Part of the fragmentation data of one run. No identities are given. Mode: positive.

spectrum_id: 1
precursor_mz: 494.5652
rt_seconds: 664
mzs: [494.564, 453.338, 434.272, 392.200, 376.250, 299.160, 295.158, 279.126, 275.165, 255.133, 208.098, 207.121, 187.031]
intensities: [100, 14, 4, 4, 4, 3, 4, 4, 5, 6, 5, 4, 4]

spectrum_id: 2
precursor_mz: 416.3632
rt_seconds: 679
mzs: [416.361, 373.313, 372.964, 355.217, 255.121, 233.062, 229.119, 191.105, 179.091, 173.090, 163.111, 159.079, 152.084, 151.075, 150.066, 138.067, 135.115, 122.072]
intensities: [8, 6, 6, 6, 4, 5, 5, 41, 7, 6, 6, 6, 18, 100, 38, 6, 7, 5]

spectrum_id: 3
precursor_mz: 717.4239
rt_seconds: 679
mzs: [717.423, 715.552, 714.563, 714.527, 577.535, 547.395, 499.294, 498.281, 497.278, 442.209, 441.218, 369.358, 228.146, 185.134, 185.074, 184.073, 157.013, 151.107]
intensities: [16, 5, 3, 3, 5, 4, 5, 23, 58, 3, 8, 4, 4, 4, 3, 100, 3, 3]

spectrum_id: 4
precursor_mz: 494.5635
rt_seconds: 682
mzs: [494.570, 389.233, 359.153, 358.137, 354.810, 323.210, 283.267, 275.131, 270.312, 252.271, 242.289, 237.149, 209.112, 193.102, 185.135, 128.088]
intensities: [100, 8, 7, 7, 5, 5, 7, 6, 5, 10, 9, 7, 8, 10, 8, 9]

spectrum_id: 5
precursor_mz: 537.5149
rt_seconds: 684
mzs: [323.143, 294.208, 289.144, 283.262, 282.279, 280.263, 264.261, 263.253, 262.253, 256.258, 251.263, 250.256, 239.254, 235.129, 200.109, 119.086, 113.058, 61.930]
intensities: [4, 4, 4, 4, 23, 29, 11, 23, 100, 7, 7, 8, 3, 4, 4, 3, 4, 5]

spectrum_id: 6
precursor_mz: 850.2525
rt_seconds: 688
mzs: [503.100, 445.114, 429.089, 373.096, 372.101, 371.098, 360.041, 359.030, 357.065, 356.068, 355.069, 300.065, 299.065, 297.086, 281.054, 223.065, 184.070, 167.054]
intensities: [11, 25, 63, 25, 23, 97, 13, 26, 29, 21, 100, 22, 25, 23, 11, 16, 23, 21]

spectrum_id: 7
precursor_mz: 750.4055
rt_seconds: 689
mzs: [712.380, 711.380, 710.381, 709.379, 361.271, 184.073]
intensities: [12, 46, 40, 100, 3, 19]

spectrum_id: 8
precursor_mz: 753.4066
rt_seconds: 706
mzs: [713.389, 712.383, 711.380, 710.385, 709.518, 709.380, 611.533, 455.193, 392.298, 390.307, 389.309, 363.282, 362.278, 361.274, 337.274, 184.074, 147.120]
intensities: [5, 29, 71, 62, 3, 100, 3, 3, 3, 4, 8, 3, 4, 6, 3, 11, 2]

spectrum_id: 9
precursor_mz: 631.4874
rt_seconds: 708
mzs: [631.489, 629.559, 629.478, 614.644, 412.330, 403.350, 375.276, 351.244, 299.094, 286.302, 285.232, 268.302, 266.283, 263.123, 257.210, 250.115, 223.068, 173.116]
intensities: [100, 11, 7, 8, 6, 6, 7, 6, 6, 7, 7, 16, 18, 10, 6, 6, 7, 8]

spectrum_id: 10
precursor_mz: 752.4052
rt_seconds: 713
mzs: [750.529, 712.382, 711.378, 710.384, 709.471, 709.381, 708.500, 707.547, 695.461, 611.549, 571.474, 389.313, 385.281, 361.276, 279.258, 184.077, 164.007, 146.979]
intensities: [5, 25, 55, 58, 5, 100, 5, 6, 11, 5, 6, 13, 5, 9, 5, 10, 10, 12]

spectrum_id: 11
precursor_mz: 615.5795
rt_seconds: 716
mzs: [615.581, 611.362, 453.356, 354.193, 353.156, 333.065, 311.133, 293.168, 269.132, 239.832, 237.160, 227.201, 214.249, 163.171, 153.139, 146.020, 129.055, 95.089]
intensities: [100, 6, 5, 6, 5, 11, 6, 7, 5, 8, 8, 5, 5, 8, 6, 5, 5, 7]

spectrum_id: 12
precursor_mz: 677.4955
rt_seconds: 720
mzs: [677.497, 675.582, 675.526, 505.359, 489.387, 488.409, 467.421, 449.287, 392.266, 390.249, 389.282, 283.268, 227.132, 190.110, 189.113, 184.073, 177.111, 137.135]
intensities: [71, 6, 8, 7, 15, 6, 11, 12, 6, 6, 6, 7, 7, 6, 6, 100, 7, 6]

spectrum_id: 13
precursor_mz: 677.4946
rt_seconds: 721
mzs: [677.496, 675.534, 675.429, 607.380, 551.315, 505.349, 495.265, 477.306, 468.402, 450.291, 449.303, 323.153, 293.190, 243.196, 211.097, 185.074, 184.072, 164.156]
intensities: [100, 9, 7, 10, 9, 11, 8, 18, 9, 9, 7, 7, 7, 9, 22, 19, 88, 7]

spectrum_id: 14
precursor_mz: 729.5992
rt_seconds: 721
mzs: [726.561, 671.445, 670.443, 669.437, 548.537, 545.450, 530.525, 523.469, 340.287, 339.288, 338.277, 282.284, 265.272, 264.309, 264.267, 252.265, 184.073, 146.981]
intensities: [6, 8, 10, 20, 20, 30, 11, 31, 7, 17, 6, 11, 17, 7, 81, 10, 100, 29]

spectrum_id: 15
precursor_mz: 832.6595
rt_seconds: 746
mzs: [832.663, 830.566, 775.527, 771.518, 768.581, 766.578, 709.519, 697.545, 651.533, 650.524, 650.494, 649.499, 647.490, 524.388, 265.264, 222.122, 220.032, 184.073]
intensities: [100, 27, 11, 11, 9, 8, 10, 8, 11, 10, 8, 9, 12, 10, 8, 9, 8, 54]

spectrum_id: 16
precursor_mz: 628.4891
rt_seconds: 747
mzs: [590.412, 561.508, 560.591, 560.501, 519.465, 371.093, 327.253, 309.170, 295.153, 286.013, 266.283, 264.270, 252.277, 237.141, 223.059, 219.143, 205.128, 123.083]
intensities: [6, 47, 6, 100, 6, 5, 5, 5, 6, 8, 16, 8, 6, 6, 9, 5, 6, 5]

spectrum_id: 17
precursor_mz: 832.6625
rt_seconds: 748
mzs: [832.659, 830.693, 830.543, 829.612, 829.398, 776.506, 771.547, 768.583, 690.536, 648.498, 647.517, 499.184, 285.010, 269.149, 184.074, 163.107, 146.980, 111.083]
intensities: [100, 6, 4, 6, 4, 5, 6, 8, 5, 5, 7, 5, 5, 4, 21, 5, 17, 8]

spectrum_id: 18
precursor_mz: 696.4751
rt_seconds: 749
mzs: [693.621, 562.511, 561.504, 560.501, 494.562, 460.320, 397.191, 381.186, 379.209, 369.367, 311.180, 293.137, 215.190, 184.074, 175.087, 146.979, 107.089, 90.973]
intensities: [6, 13, 30, 100, 7, 6, 6, 6, 5, 10, 6, 6, 5, 6, 5, 6, 5, 6]

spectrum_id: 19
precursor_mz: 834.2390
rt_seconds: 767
mzs: [832.592, 769.603, 768.590, 763.528, 577.125, 429.080, 417.035, 415.032, 359.031, 358.071, 357.069, 356.076, 355.071, 341.018, 299.058, 241.101, 239.094, 184.069]
intensities: [20, 12, 26, 13, 20, 16, 13, 16, 24, 16, 15, 20, 100, 12, 56, 16, 34, 57]

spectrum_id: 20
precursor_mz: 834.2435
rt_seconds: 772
mzs: [830.592, 768.570, 505.121, 504.113, 503.121, 429.086, 417.050, 415.035, 373.075, 357.059, 356.062, 355.071, 300.057, 299.059, 281.053, 239.092, 221.083, 184.071]
intensities: [15, 20, 18, 15, 15, 27, 14, 22, 18, 24, 35, 100, 28, 36, 16, 18, 18, 43]

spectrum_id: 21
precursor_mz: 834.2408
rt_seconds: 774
mzs: [773.498, 768.577, 648.500, 503.103, 431.079, 429.097, 415.037, 373.076, 359.031, 357.071, 356.077, 355.069, 300.065, 299.059, 281.047, 239.096, 225.043, 184.077]
intensities: [12, 15, 20, 13, 12, 15, 18, 40, 16, 18, 38, 100, 22, 49, 17, 34, 19, 43]

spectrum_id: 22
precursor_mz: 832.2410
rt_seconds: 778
mzs: [647.501, 577.130, 433.051, 429.094, 416.041, 415.036, 373.083, 361.027, 357.070, 356.069, 355.069, 300.062, 299.066, 239.095, 225.045, 184.072, 167.054, 146.980]
intensities: [16, 20, 19, 24, 23, 28, 17, 16, 38, 52, 100, 23, 36, 43, 15, 25, 32, 22]

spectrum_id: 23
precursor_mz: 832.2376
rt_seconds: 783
mzs: [830.580, 773.522, 771.516, 650.519, 429.084, 416.029, 369.123, 359.030, 358.075, 357.063, 356.070, 355.070, 300.074, 299.066, 239.086, 225.046, 185.075, 184.075]
intensities: [23, 14, 15, 20, 16, 15, 17, 16, 16, 19, 44, 100, 14, 21, 14, 14, 17, 39]

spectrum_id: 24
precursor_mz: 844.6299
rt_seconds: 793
mzs: [842.593, 787.614, 786.602, 785.579, 784.578, 782.579, 780.555, 721.469, 226.956, 184.114, 184.073, 183.148, 183.122, 182.127, 181.113, 180.114, 179.125, 178.124]
intensities: [3, 10, 15, 6, 8, 3, 15, 4, 3, 5, 100, 4, 3, 3, 3, 7, 4, 4]

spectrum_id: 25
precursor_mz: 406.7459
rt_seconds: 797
mzs: [356.198, 355.193, 353.176, 351.164, 347.191, 337.181, 336.174, 335.165, 333.155, 329.177, 322.801, 309.151, 184.070, 181.030, 174.990, 163.014, 124.997, 86.099]
intensities: [10, 17, 28, 13, 8, 9, 17, 100, 11, 13, 9, 15, 14, 14, 9, 21, 12, 9]

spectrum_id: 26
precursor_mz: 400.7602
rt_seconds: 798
mzs: [380.258, 379.250, 363.205, 355.190, 347.192, 337.197, 335.169, 327.163, 312.026, 309.148, 274.013, 272.027, 265.277, 264.267, 256.005, 213.956, 184.074, 95.084]
intensities: [10, 12, 9, 20, 16, 12, 34, 12, 22, 14, 14, 9, 9, 14, 47, 12, 100, 10]

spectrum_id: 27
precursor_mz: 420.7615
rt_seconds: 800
mzs: [375.221, 359.174, 355.189, 353.174, 351.163, 347.184, 337.178, 336.180, 335.163, 334.153, 331.133, 256.002, 185.009, 184.078, 181.029, 163.014, 140.972, 81.071]
intensities: [19, 14, 33, 41, 15, 10, 14, 10, 100, 10, 14, 12, 13, 23, 14, 18, 10, 9]

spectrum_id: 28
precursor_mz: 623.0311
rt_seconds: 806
mzs: [623.033, 558.018, 555.207, 540.002, 538.180, 479.012, 477.992, 476.009, 455.988, 413.978, 393.972, 381.345, 373.962, 354.173, 351.953, 291.942, 274.929, 159.105]
intensities: [100, 17, 9, 78, 14, 10, 20, 9, 21, 21, 31, 11, 17, 10, 10, 12, 10, 16]

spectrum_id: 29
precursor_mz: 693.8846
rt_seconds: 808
mzs: [693.880, 691.527, 690.330, 680.343, 670.955, 665.510, 665.351, 665.187, 665.019, 596.261, 560.610, 529.006, 449.741, 274.100, 244.095, 159.091, 129.102, 86.098]
intensities: [100, 10, 11, 10, 11, 12, 17, 12, 26, 10, 11, 13, 10, 11, 10, 16, 10, 10]

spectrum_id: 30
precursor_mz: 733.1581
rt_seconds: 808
mzs: [733.156, 728.654, 718.520, 717.720, 712.702, 712.221, 685.935, 679.388, 657.724, 655.968, 589.546, 544.829, 445.214, 339.286, 185.078, 184.101, 184.074, 120.084]
intensities: [80, 17, 9, 7, 8, 8, 10, 7, 11, 8, 10, 9, 7, 19, 18, 11, 100, 9]

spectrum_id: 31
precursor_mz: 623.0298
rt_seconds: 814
mzs: [623.032, 572.313, 558.027, 541.017, 540.002, 488.576, 477.991, 475.992, 473.304, 457.984, 455.987, 415.974, 352.199, 331.950, 312.312, 290.931, 288.929, 230.890]
intensities: [100, 9, 23, 15, 89, 10, 37, 17, 11, 17, 14, 14, 10, 16, 12, 12, 13, 10]

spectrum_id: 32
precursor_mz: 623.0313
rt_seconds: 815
mzs: [623.030, 584.317, 559.009, 558.006, 541.008, 540.006, 477.989, 475.993, 456.986, 413.981, 395.972, 393.969, 357.169, 333.946, 331.956, 287.947, 235.112, 232.987]
intensities: [100, 10, 7, 17, 9, 67, 33, 16, 10, 8, 8, 18, 8, 8, 10, 10, 8, 8]

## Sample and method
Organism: Homo sapiens
MS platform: maXis
Extract: ethyl acetate and methanol
Method: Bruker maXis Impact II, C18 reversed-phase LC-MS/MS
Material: sputum
Clinical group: cystic fibrosis
Data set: Longitudinal CF Sputum Samples
Repository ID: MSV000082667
